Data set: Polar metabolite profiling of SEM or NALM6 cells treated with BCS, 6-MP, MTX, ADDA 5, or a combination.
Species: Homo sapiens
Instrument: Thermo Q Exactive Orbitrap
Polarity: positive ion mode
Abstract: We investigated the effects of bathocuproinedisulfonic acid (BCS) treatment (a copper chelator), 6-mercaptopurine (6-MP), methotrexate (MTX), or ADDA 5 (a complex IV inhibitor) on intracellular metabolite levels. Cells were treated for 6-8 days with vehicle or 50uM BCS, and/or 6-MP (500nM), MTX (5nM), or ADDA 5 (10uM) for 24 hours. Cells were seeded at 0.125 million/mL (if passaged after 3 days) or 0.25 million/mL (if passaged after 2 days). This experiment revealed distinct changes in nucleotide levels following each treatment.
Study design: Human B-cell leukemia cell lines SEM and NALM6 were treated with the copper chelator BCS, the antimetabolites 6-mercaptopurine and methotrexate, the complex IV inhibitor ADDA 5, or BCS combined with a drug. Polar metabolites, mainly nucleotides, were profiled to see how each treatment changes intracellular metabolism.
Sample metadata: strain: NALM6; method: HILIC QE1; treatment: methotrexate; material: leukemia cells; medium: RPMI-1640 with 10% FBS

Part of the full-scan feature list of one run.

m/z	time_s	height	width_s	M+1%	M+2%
388.253	133	2.1e6	6	-	-
222.031	133	2.0e6	6	-	-
338.097	133	2.0e6	6	-	-
198.148	133	1.6e6	6	-	-
336.081	133	1.6e6	6	-	-
405.140	133	1.1e6	10	-	-
216.195	133	9.8e5	8	-	-
193.143	133	9.4e5	8	-	-
289.066	135	3.2e6	14	-	-
300.201	135	1.7e6	5	-	-
239.061	135	1.6e6	16	-	-
283.174	135	1.4e6	6	-	-
431.036	135	1.2e6	5	-	-
98.071	137	1.2e7	8	-	-
124.087	138	2.2e8	10	7	-
125.084	138	2.5e6	8	-	-
99.079	138	1.7e6	11	-	-
273.071	140	2.0e6	10	-	-
239.065	141	1.7e8	11	11	1
195.076	141	1.5e7	18	10	-
177.065	141	2.3e6	11	12	-
133.076	141	2.2e6	18	-	-
240.063	141	1.1e6	11	-	-
325.102	143	7.1e6	13	17	-
238.082	143	6.0e6	11	9	-
808.583	143	4.1e6	18	-	-
239.148	143	3.0e6	14	9	-
759.571	143	2.8e6	18	-	-
762.590	143	2.3e6	18	-	-
768.551	143	2.1e6	18	-	-
279.097	143	2.0e6	19	25	-
241.081	143	1.8e6	21	-	-
785.586	143	1.8e6	16	-	-
768.588	143	1.5e6	18	-	-
730.537	143	1.2e6	16	-	-
832.583	143	1.2e6	16	-	-
347.084	143	1.2e6	11	-	-
794.603	143	9.9e5	18	-	-
747.607	143	9.4e5	18	-	-
151.086	146	1.3e6	19	-	-
366.074	148	3.3e7	18	16	4
192.159	148	6.7e6	16	9	-
388.056	148	3.8e6	16	18	5
250.118	148	3.5e6	16	16	-
124.063	148	1.8e6	14	-	-
323.086	148	1.7e6	18	14	-
137.071	149	9.8e6	14	8	-
554.106	149	1.0e6	16	24	-
338.097	149	9.4e5	18	26	-
355.113	153	1.2e7	11	17	2
761.587	153	8.3e6	18	-	-
98.071	153	7.4e6	6	-	-
195.122	153	5.8e6	14	-	-
294.053	153	5.3e6	16	10	-
377.095	153	5.0e6	11	16	-
340.113	153	1.9e6	18	-	-
789.618	153	1.7e6	18	-	-
139.086	153	1.1e6	13	-	-
210.069	153	1.0e6	8	-	-
735.571	153	1.0e6	16	-	-
167.081	154	3.2e8	11	9	-
121.076	154	1.1e7	6	7	-
341.141	154	4.2e6	6	18	-
136.063	154	3.9e6	10	7	-
114.091	154	3.3e6	11	8	-
74.096	154	2.9e6	34	-	-
168.078	154	2.6e6	10	8	-
212.055	154	2.5e6	22	10	-
125.084	154	2.0e6	6	-	-
190.097	154	2.0e6	11	8	-
417.020	154	1.9e6	10	19	-
718.572	154	1.9e6	18	43	-
227.066	154	1.8e6	24	-	-
812.613	154	1.5e6	18	-	-
120.068	154	1.5e6	14	-	-
340.144	154	1.2e6	6	-	-
744.589	154	1.0e6	18	56	-
102.127	154	1.0e6	18	-	-
201.086	154	9.7e5	14	-	-
769.555	154	9.5e5	18	-	-
149.071	156	2.8e7	14	8	-
125.090	156	1.2e7	6	-	-
217.081	156	1.7e6	13	-	-
100.063	156	1.4e6	14	-	-
123.079	159	2.5e6	10	-	-
124.082	159	1.5e6	13	-	-
125.084	162	1.9e6	13	-	-
197.092	164	9.2e6	13	10	-
169.097	164	5.8e6	18	9	-
251.102	164	3.7e6	18	13	-
151.096	164	3.4e6	10	6	-
118.086	164	2.4e6	16	-	-
125.070	164	2.2e6	19	-	-
396.085	164	2.2e6	22	-	-
296.131	164	2.2e6	18	-	-
470.031	164	1.9e6	29	22	-
547.058	164	1.8e6	11	-	-
355.004	164	1.7e6	11	17	-
266.113	164	1.6e6	19	-	-
199.107	164	1.4e6	10	-	-
460.202	164	1.3e6	16	33	-
138.091	164	1.1e6	10	-	-
377.165	164	1.0e6	18	34	-
298.096	166	5.3e6	10	11	4
183.076	166	5.0e6	11	9	-
124.063	166	2.8e6	11	-	-
225.086	166	1.3e6	11	-	-
445.108	166	1.1e6	29	-	-
268.128	166	9.7e5	14	-	-
335.105	169	3.1e6	29	21	7
95.060	169	2.0e6	10	-	-
256.092	169	1.7e6	14	-	-
111.055	170	3.0e6	11	-	-
124.082	170	1.1e6	32	-	-
155.081	172	3.3e7	13	7	-
243.097	174	1.7e6	21	-	-
186.076	175	3.5e6	19	8	-
297.107	175	1.0e6	29	25	-
79.021	177	5.2e7	6	2	5
279.058	177	2.6e6	19	10	-
466.906	177	2.5e6	21	-	-
325.102	177	1.5e6	19	25	-
79.021	180	4.8e7	10	2	6
125.084	180	2.3e6	16	9	-
313.102	182	5.6e6	16	15	-
123.055	182	3.3e6	11	7	-
373.123	182	1.6e6	19	16	-
168.065	182	1.5e6	16	-	-
382.069	182	1.4e6	21	-	-
141.065	182	1.3e6	14	-	-
873.920	182	1.1e6	16	-	-
257.076	186	9.6e7	41	11	-
213.086	186	6.0e6	41	12	-
450.932	186	4.7e6	22	17	16
195.076	186	3.8e6	19	12	-
220.117	186	3.3e6	56	-	-
477.949	186	3.3e6	21	19	15
83.060	186	3.2e6	22	5	-
232.154	186	3.0e6	13	12	-
165.065	186	1.2e6	22	-	-
120.068	188	1.5e6	8	-	-
98.071	191	1.6e7	6	4	-
99.079	191	2.1e6	6	-	-
81.045	191	2.0e6	6	-	-
100.063	191	2.0e6	6	-	-
85.039	191	1.4e6	6	-	-
140.081	191	1.0e6	6	-	-
185.091	193	3.4e8	13	9	-
167.081	193	4.4e7	14	9	-
121.076	193	3.0e6	14	-	-
186.089	193	2.1e6	13	-	-
139.086	193	1.3e6	14	-	-
445.977	194	6.4e7	30	16	12
149.070	194	2.1e7	16	9	-
438.059	194	4.6e6	38	-	-
120.068	194	2.7e6	6	10	-
185.085	194	2.5e6	8	-	-
196.060	194	1.4e6	30	-	-
410.940	194	1.2e6	32	-	-
259.080	194	1.2e6	41	11	-
124.082	197	1.5e6	22	-	-
114.074	199	2.4e6	5	-	-
142.049	199	1.9e6	16	-	-
202.070	199	1.5e6	18	9	-
124.087	201	2.8e8	11	7	-
170.081	201	4.3e6	11	10	-
125.084	201	2.7e6	10	-	-
82.052	201	1.0e6	10	-	-
359.107	202	5.0e6	18	17	3
113.071	204	8.9e7	11	6	-
215.102	204	2.8e7	22	10	1
166.097	204	1.7e7	25	9	-
95.060	204	7.9e6	10	5	-
344.116	204	2.4e6	24	-	-
814.932	204	2.4e6	67	35	23
171.076	204	2.2e6	22	-	-
253.104	204	1.8e6	118	18	-
260.112	204	1.8e6	16	10	-
102.127	204	1.0e6	29	-	-
190.097	204	1.0e6	24	-	-
174.076	205	3.7e6	30	9	-
343.113	210	1.8e7	24	-	-
127.086	210	2.4e6	17	6	-
125.084	215	1.8e6	19	-	-
123.079	215	1.5e6	8	-	-
124.082	215	1.3e6	8	-	-
232.081	217	2.7e7	14	9	1
180.086	217	3.4e6	21	6	-
304.299	217	1.8e6	30	24	-
301.102	217	1.6e6	32	13	-
172.060	218	4.6e6	16	7	-
136.061	218	2.8e6	6	-	-
214.070	218	2.1e6	17	11	-
157.097	218	1.1e6	21	-	-
129.104	224	4.9e6	8	-	-
104.070	224	2.4e6	24	5	-
136.061	229	2.8e7	14	6	-
143.081	229	1.3e7	16	7	-
129.104	229	6.8e6	21	-	-
120.080	229	6.3e6	25	10	-
176.113	231	1.5e7	25	-	-
166.086	231	8.2e6	24	10	-
186.076	231	2.3e6	16	-	-
172.106	231	1.4e6	25	-	-
175.110	231	1.3e6	24	-	-
245.112	231	1.0e6	32	12	-
204.086	234	4.0e6	19	10	-
126.101	234	9.4e5	24	-	-
117.085	236	4.7e6	14	4	-
180.065	237	6.1e6	22	10	-
289.055	237	3.8e6	22	12	-
230.113	239	1.2e6	25	14	-
192.086	240	9.8e5	22	-	-
156.065	242	2.1e6	24	7	-
811.974	245	1.2e6	75	-	-
125.084	248	1.6e6	16	7	-
100.063	248	1.2e6	16	-	-
74.060	248	1.1e6	14	-	-
124.091	248	1.1e6	25	-	-
125.090	250	1.0e7	11	-	-
173.092	250	2.7e6	6	-	-
184.060	250	2.3e6	17	9	-
157.060	250	1.9e6	59	-	-
278.086	250	1.5e6	16	11	-
86.096	250	1.3e6	6	-	-
85.039	250	1.1e6	17	-	-
124.082	250	1.0e6	17	-	-
201.086	251	1.9e7	22	9	1
183.076	255	4.5e6	19	8	-
120.065	258	1.8e6	13	-	-
148.060	259	7.8e6	22	5	17
92.110	259	1.4e6	11	-	-
186.076	263	3.5e7	13	9	1
168.065	263	1.0e7	14	9	-
241.027	263	3.6e6	65	-	-
138.055	263	3.0e6	14	8	-
124.087	264	1.9e8	21	6	-
173.092	264	1.3e7	14	-	-
125.084	264	1.9e6	10	7	-
100.063	267	1.4e6	6	-	-
124.082	267	1.0e6	32	-	-
174.095	271	1.0e6	22	-	-
416.000	272	4.0e6	75	-	-
275.123	272	1.4e6	29	13	-
202.070	272	1.1e6	27	11	-
255.043	274	5.0e6	27	10	5
111.055	274	4.0e6	14	8	-
129.065	274	2.0e6	14	6	-
364.989	274	1.5e6	38	-	-
168.011	274	1.4e6	87	-	-
336.022	274	1.1e6	68	-	-
378.968	274	1.1e6	70	-	-
132.101	279	1.3e7	30	-	-
414.005	280	5.0e7	70	16	-
809.976	280	5.4e6	75	37	-
438.059	286	3.3e7	8	19	3
415.097	286	1.4e7	10	17	3
287.086	286	5.3e6	10	11	-
431.092	286	1.7e6	8	17	-
285.071	286	1.7e6	8	12	-
171.076	286	1.6e6	8	-	-
245.076	286	1.5e6	10	-	-
246.060	286	1.5e6	8	-	-
359.107	286	9.7e5	11	14	-
132.101	288	1.7e7	14	7	-
139.119	288	1.1e7	41	-	-
86.096	288	5.5e6	30	5	-
337.030	288	3.4e6	13	13	7
92.110	288	2.7e6	27	-	-
231.097	290	5.3e6	24	11	-
104.070	290	2.9e6	18	5	-
192.086	290	2.4e6	24	9	-
273.071	290	1.3e6	21	13	-
118.086	291	8.8e6	18	5	-
418.960	291	2.0e6	110	-	-
245.065	293	1.1e6	19	11	-
158.044	294	4.3e6	18	-	-
88.075	294	2.0e6	16	-	-
263.075	294	1.9e6	19	11	-
127.061	298	1.1e7	13	4	-
112.050	298	1.7e6	16	-	-
262.091	298	1.3e6	64	-	-
213.086	298	1.1e6	27	-	-
138.048	299	4.5e6	18	-	-
250.091	299	4.5e6	32	-	-
133.031	299	1.3e6	16	-	-
156.072	301	1.4e7	14	-	-
150.058	301	7.0e6	16	6	5
214.070	301	4.7e6	18	9	-
216.133	301	1.0e6	19	-	-
203.102	302	1.6e7	26	9	10
196.060	302	1.4e7	19	9	-
188.070	302	2.4e6	18	11	-
199.107	302	1.5e6	18	-	-
216.086	307	3.9e7	21	10	1
198.076	307	2.8e6	22	-	-
138.055	307	2.4e6	22	-	-
180.065	307	1.4e6	19	9	-
100.063	312	1.3e6	8	-	-
124.087	314	1.9e8	30	6	-
98.071	314	1.4e7	8	5	-
99.079	314	2.2e6	8	-	-
125.084	314	1.7e6	16	-	-
123.079	314	1.5e6	8	-	-
83.060	314	1.4e6	231	-	-
81.045	314	1.3e6	11	-	-
85.039	314	1.0e6	11	-	-
141.065	323	5.3e6	10	7	-
125.084	323	1.6e6	8	-	-
380.090	323	1.3e6	34	18	-
102.055	325	1.2e7	30	-	-
159.076	325	4.0e6	18	6	-
90.055	325	1.6e6	30	-	-
125.084	330	1.5e6	10	-	-
152.056	338	1.6e6	16	5	-
124.099	339	1.4e6	14	-	-
182.190	341	1.8e6	34	13	-
233.076	341	1.1e6	21	-	-
124.099	346	2.0e6	13	-	-
125.090	349	1.0e7	26	-	-
125.084	349	1.6e6	10	-	-
178.122	354	2.0e6	35	-	-
122.084	357	8.3e6	32	-	-
117.074	357	3.3e6	32	-	-
120.065	362	6.8e7	22	4	-
116.070	362	5.7e7	32	-	-
158.154	362	6.9e6	14	9	-
84.044	362	1.9e6	27	-	-
103.039	362	1.2e6	16	-	-
70.065	362	1.2e6	32	-	-
102.055	363	6.5e6	10	-	-
273.071	365	2.5e6	8	-	-
387.102	365	1.2e6	14	15	-
271.092	365	1.1e6	11	-	-
358.124	365	1.0e6	16	17	-
157.060	367	9.6e6	16	8	-
257.076	367	8.4e6	14	10	-
275.087	367	6.2e6	18	13	-
276.071	367	4.6e6	13	12	5
139.050	367	3.9e6	16	6	-
282.083	367	3.3e6	11	-	-
303.082	367	3.3e6	16	11	-
454.054	367	1.4e6	14	-	-
219.097	367	1.4e6	18	-	-
377.118	367	1.3e6	14	-	-
289.102	367	1.0e6	16	-	-
258.060	367	1.0e6	29	-	-
124.082	367	9.6e5	22	-	-
306.081	367	9.6e5	18	-	-
125.090	370	1.1e7	18	-	-
538.003	370	1.2e6	16	-	-
100.063	371	1.9e6	11	-	-
378.139	371	9.5e5	18	21	-
247.092	373	4.2e6	22	-	-
430.091	373	2.8e6	18	28	-
217.081	373	2.7e6	19	7	-
125.084	375	1.8e6	43	-	-
99.079	376	2.3e6	14	-	-
256.092	378	1.7e7	24	11	1
263.075	378	1.5e7	16	11	2
192.108	378	1.0e7	16	-	-
229.081	378	8.4e6	21	11	-
182.081	378	6.4e6	18	10	-
274.103	378	5.8e6	18	11	4
145.099	378	2.7e6	18	-	-
304.066	378	2.5e6	24	12	-
174.084	378	2.1e6	18	-	-
156.029	378	2.1e6	22	-	-
222.097	378	2.0e6	56	-	-
191.102	378	2.0e6	35	-	-
136.075	378	1.9e6	18	9	-
165.054	378	1.6e6	18	-	-
187.071	378	1.5e6	21	-	-
259.092	378	1.5e6	29	-	-
230.113	378	1.2e6	22	-	-
173.055	378	1.1e6	56	-	-
188.101	378	9.5e5	16	-	-
245.065	379	5.5e6	18	11	-
250.091	379	5.1e6	51	-	-
192.086	379	4.2e6	26	8	-
212.102	379	1.7e6	26	9	-
292.102	379	1.6e6	30	15	-
382.134	379	1.4e6	16	18	-
416.083	379	9.5e5	54	-	-
208.045	383	1.1e6	30	-	-
189.086	384	7.6e6	19	8	-
232.081	384	7.2e6	21	10	-
249.107	384	5.9e6	18	10	-
162.112	384	5.7e6	19	8	-
415.080	384	4.4e6	56	-	-
433.090	384	4.3e6	27	19	-
261.107	384	4.1e6	19	12	-
171.076	384	2.5e6	19	9	-
214.070	384	1.2e6	51	-	-
166.097	386	1.3e6	38	-	-
329.061	389	3.5e6	14	14	-
351.043	391	1.1e6	14	17	-
234.096	392	2.2e6	21	11	-
230.026	392	1.9e6	42	7	-
141.065	392	1.7e6	32	-	-
